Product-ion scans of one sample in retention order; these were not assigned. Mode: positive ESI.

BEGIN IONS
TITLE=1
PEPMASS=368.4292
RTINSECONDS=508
147.1165 7
150.1365 7
163.8948 7
212.8759 7
302.1272 7
366.1271 15
368.4241 100
END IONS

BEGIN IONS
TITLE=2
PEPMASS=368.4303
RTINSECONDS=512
109.8846 5
118.0850 4
215.1853 5
295.9115 4
303.1198 4
337.8737 4
366.1395 11
368.4250 100
END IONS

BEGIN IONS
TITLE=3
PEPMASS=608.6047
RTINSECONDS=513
109.1025 7
225.1082 7
228.2007 8
237.2225 8
255.2308 26
257.2313 8
283.2624 91
283.3094 13
284.2697 13
285.2704 8
304.1316 8
327.3412 8
340.6718 10
442.6892 7
454.7845 8
605.7049 8
606.5796 11
608.5977 100
END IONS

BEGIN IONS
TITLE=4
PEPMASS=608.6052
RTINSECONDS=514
95.0862 10
109.0983 12
137.1070 11
185.1327 11
192.0812 10
199.1718 13
255.2327 23
283.2622 100
284.2626 43
284.3008 11
307.1904 11
371.0397 10
603.0607 14
605.0494 17
605.3625 14
606.5898 7
END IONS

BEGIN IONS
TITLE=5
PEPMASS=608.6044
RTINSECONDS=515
95.0830 4
102.0932 5
129.9965 5
184.8811 4
227.2005 5
255.2356 10
269.8727 4
283.2634 43
284.2662 20
301.2778 4
313.6811 4
437.1472 4
559.0781 4
581.4387 4
605.4600 4
605.6997 4
608.5953 100
END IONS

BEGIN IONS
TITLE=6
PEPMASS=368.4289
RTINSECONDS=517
99.9239 6
105.0335 6
136.1217 6
147.1094 6
218.1941 5
231.0622 5
324.3386 5
366.1353 8
368.4251 100
END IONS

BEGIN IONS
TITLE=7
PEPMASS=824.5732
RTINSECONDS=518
133.0878 9
177.1143 7
183.1768 10
199.1650 7
217.1002 8
219.1173 6
227.2005 100
228.2022 21
255.2325 71
256.2337 14
283.2675 7
481.2685 6
773.4456 5
819.5213 6
821.5846 10
822.0760 19
822.5757 14
824.5668 100
END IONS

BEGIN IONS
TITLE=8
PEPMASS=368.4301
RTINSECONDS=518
147.0468 5
227.1593 6
233.2288 5
366.1379 7
368.4258 100
END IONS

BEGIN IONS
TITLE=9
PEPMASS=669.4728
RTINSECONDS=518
107.9654 9
199.1638 8
227.2004 99
228.2049 11
255.2309 25
256.2355 8
265.1710 8
311.2921 8
344.1449 8
375.1836 9
416.8745 11
470.7628 8
586.6621 8
629.3946 8
647.7418 8
661.9667 8
666.1351 12
669.4657 100
END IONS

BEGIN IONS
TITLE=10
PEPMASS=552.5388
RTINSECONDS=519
107.0830 2
141.1190 2
177.0929 2
227.2014 33
228.2038 7
228.8131 1
229.1109 1
255.2292 2
310.8880 2
326.3382 2
337.1360 2
347.2792 2
473.4752 2
484.1552 2
513.6022 2
535.4631 3
543.9695 2
552.5344 100
END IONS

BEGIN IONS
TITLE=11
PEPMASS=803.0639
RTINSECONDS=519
133.0857 13
165.1623 13
171.1417 14
199.1660 12
227.2013 80
228.2007 21
255.2320 100
256.2352 28
283.2588 14
331.1801 12
647.4425 11
663.4281 9
788.1385 8
794.5458 15
799.6830 11
800.5718 13
800.9268 9
803.0558 88
END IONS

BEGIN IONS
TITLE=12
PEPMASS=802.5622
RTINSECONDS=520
111.0444 7
133.0862 7
137.0604 6
177.1141 7
184.1789 6
199.1718 7
227.2003 91
228.2042 13
255.2321 88
256.2348 15
283.2632 7
375.1994 6
794.0413 6
795.5367 10
796.5120 7
799.5629 10
800.0600 15
802.5511 100
END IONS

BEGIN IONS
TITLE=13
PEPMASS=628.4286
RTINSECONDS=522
133.0887 8
183.1740 7
184.1711 8
227.2003 100
227.2313 8
228.2041 25
229.2036 9
255.2359 18
430.2624 8
526.3602 8
557.3785 8
581.8184 8
617.9713 8
625.4396 69
625.5275 10
625.9393 45
626.4436 33
626.7839 8
END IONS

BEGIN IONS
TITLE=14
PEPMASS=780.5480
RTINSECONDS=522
133.0863 8
177.1134 8
183.1778 8
199.0960 7
227.2004 62
228.2063 11
255.2317 99
256.2355 20
283.2609 7
287.1468 8
311.2925 6
375.2102 7
523.4819 7
538.4979 7
772.5375 7
773.0340 7
777.5435 8
780.5400 100
END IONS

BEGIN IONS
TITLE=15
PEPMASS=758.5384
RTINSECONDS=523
133.0847 14
144.0819 12
221.1347 9
227.2001 92
228.2035 16
255.2315 100
256.2361 23
269.1254 9
283.2541 14
332.1825 12
515.7221 11
581.0649 9
749.0955 12
750.0256 10
754.9837 9
755.4939 11
756.1505 9
756.9078 9
END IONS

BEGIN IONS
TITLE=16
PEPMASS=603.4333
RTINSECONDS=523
99.0446 4
109.0987 4
133.0850 6
183.1728 5
199.1717 8
222.1440 4
227.2005 100
228.2052 28
229.2080 4
255.2300 5
283.2597 9
309.2951 4
341.7220 4
381.3468 4
393.3038 4
573.3746 4
601.4692 5
603.4261 92
END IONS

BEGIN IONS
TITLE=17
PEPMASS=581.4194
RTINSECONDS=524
95.0829 6
121.1004 5
131.0707 5
165.1620 6
227.2001 100
228.2047 24
255.2305 28
255.2640 7
256.2324 13
283.2611 6
311.2903 7
384.7548 6
387.7243 5
487.3357 5
575.3940 7
578.5413 6
579.9191 5
581.4147 78
END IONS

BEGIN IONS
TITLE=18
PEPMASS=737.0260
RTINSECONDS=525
227.2013 94
228.2053 10
255.2314 100
256.2346 16
311.2927 15
357.1625 9
443.3831 9
643.3907 9
719.4653 9
727.9993 15
728.4736 10
728.5097 16
728.9970 9
733.5287 20
734.0228 18
734.5236 25
735.5033 12
737.0175 48
END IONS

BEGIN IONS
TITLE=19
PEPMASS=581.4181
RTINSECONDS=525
133.0861 4
199.1680 8
227.2008 90
228.2015 6
243.9416 3
255.2332 27
257.2661 4
283.2623 8
340.7302 3
414.7778 3
426.8044 3
531.7598 3
572.8780 5
573.8790 3
576.3873 4
578.5568 8
579.5504 8
581.4155 100
END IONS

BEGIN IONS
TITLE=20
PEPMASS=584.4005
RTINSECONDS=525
99.0479 6
175.0904 6
183.1792 5
199.1678 11
227.1999 100
228.2079 11
230.2075 6
243.9571 7
255.2318 37
256.2393 13
283.2628 12
311.2899 11
328.9291 6
581.4154 28
581.9137 35
582.4135 19
582.5790 49
584.3979 54
END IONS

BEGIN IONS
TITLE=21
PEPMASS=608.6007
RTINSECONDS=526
102.0897 2
133.0861 4
199.1688 2
227.1988 16
229.2081 3
255.2313 5
267.3311 2
283.2633 97
284.2658 23
285.2692 5
308.3411 2
311.2974 6
326.3287 3
605.4419 8
605.9321 7
606.4365 3
606.9602 3
608.5953 100
END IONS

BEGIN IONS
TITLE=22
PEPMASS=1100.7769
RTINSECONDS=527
93.0641 5
110.0326 5
199.1071 5
199.1698 5
227.2006 100
228.2019 14
255.2331 6
256.2276 5
309.2740 5
310.2993 5
402.0018 8
636.8173 5
719.9461 5
764.9694 5
871.1059 5
1016.6252 5
1037.2292 6
1100.7621 46
END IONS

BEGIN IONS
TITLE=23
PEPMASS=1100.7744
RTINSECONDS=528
199.1724 21
227.2000 100
228.2043 33
255.2328 17
256.2356 7
282.1862 8
283.2592 7
391.8111 8
443.2919 8
447.7064 11
525.2930 7
679.3479 7
828.8378 7
893.5771 8
938.1018 8
1019.6331 10
1098.6577 8
1100.7709 35
END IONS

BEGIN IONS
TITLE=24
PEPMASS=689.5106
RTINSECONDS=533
107.9652 13
113.0731 12
131.0708 12
133.0884 13
227.2011 100
228.2033 29
241.9551 14
255.2312 57
283.2652 33
289.2326 12
311.2964 74
311.3577 15
312.3026 21
430.2820 14
564.8606 12
682.6726 12
684.4868 14
686.1158 14
END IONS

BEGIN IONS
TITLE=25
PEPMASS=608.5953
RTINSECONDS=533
95.0850 3
102.0884 3
107.9673 3
109.1044 2
123.9349 2
173.1508 3
175.1324 3
213.9766 2
214.1541 3
243.1813 3
255.2303 6
283.2628 53
284.2680 19
285.2681 3
307.1482 4
311.2927 8
485.3455 3
608.5971 100
END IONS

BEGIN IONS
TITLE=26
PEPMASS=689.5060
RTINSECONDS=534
99.0432 8
125.0584 8
133.0835 8
187.1205 9
227.1996 92
228.2027 17
229.1979 11
255.2315 40
283.2656 40
311.2948 46
312.2965 20
438.2488 8
524.8408 8
653.2112 8
681.4831 9
684.4706 10
687.4960 8
689.4980 100
END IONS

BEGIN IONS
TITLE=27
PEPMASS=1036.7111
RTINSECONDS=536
133.0840 22
151.1123 9
177.1157 17
178.1207 9
199.1729 11
227.2000 100
228.2034 40
255.2327 62
256.2357 12
283.2615 41
284.2701 10
349.2563 9
375.2072 20
1033.7090 13
1034.2109 42
1034.6974 22
1035.2100 14
1036.6980 50
END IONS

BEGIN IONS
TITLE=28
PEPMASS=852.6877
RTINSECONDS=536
123.1261 9
211.2140 9
227.1993 85
228.2002 27
229.2010 9
255.2324 80
256.2313 9
257.2277 10
283.2625 100
284.2736 25
285.2733 9
306.7232 12
307.7303 10
309.2773 9
386.2891 9
603.9097 9
848.7821 9
849.5577 17
END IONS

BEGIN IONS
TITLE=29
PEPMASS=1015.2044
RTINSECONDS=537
133.0845 23
153.0813 10
227.2000 100
228.2033 20
229.2080 15
255.2346 19
256.2355 18
271.2216 11
283.2658 55
327.3067 11
849.5468 10
872.5612 9
930.6062 10
935.1264 9
993.4653 12
1011.6989 19
1012.1962 12
1012.7066 39
END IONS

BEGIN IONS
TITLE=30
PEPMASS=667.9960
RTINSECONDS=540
111.0403 9
137.0611 9
155.0744 10
227.1996 80
228.2056 10
255.2337 70
256.2341 9
283.2621 45
284.2663 14
289.1453 9
311.2961 81
312.2944 22
392.2128 11
658.9573 9
664.3013 9
665.0394 9
665.7625 9
667.9920 100
END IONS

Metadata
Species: Homo sapiens
MS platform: maXis
Material: skin swab
Data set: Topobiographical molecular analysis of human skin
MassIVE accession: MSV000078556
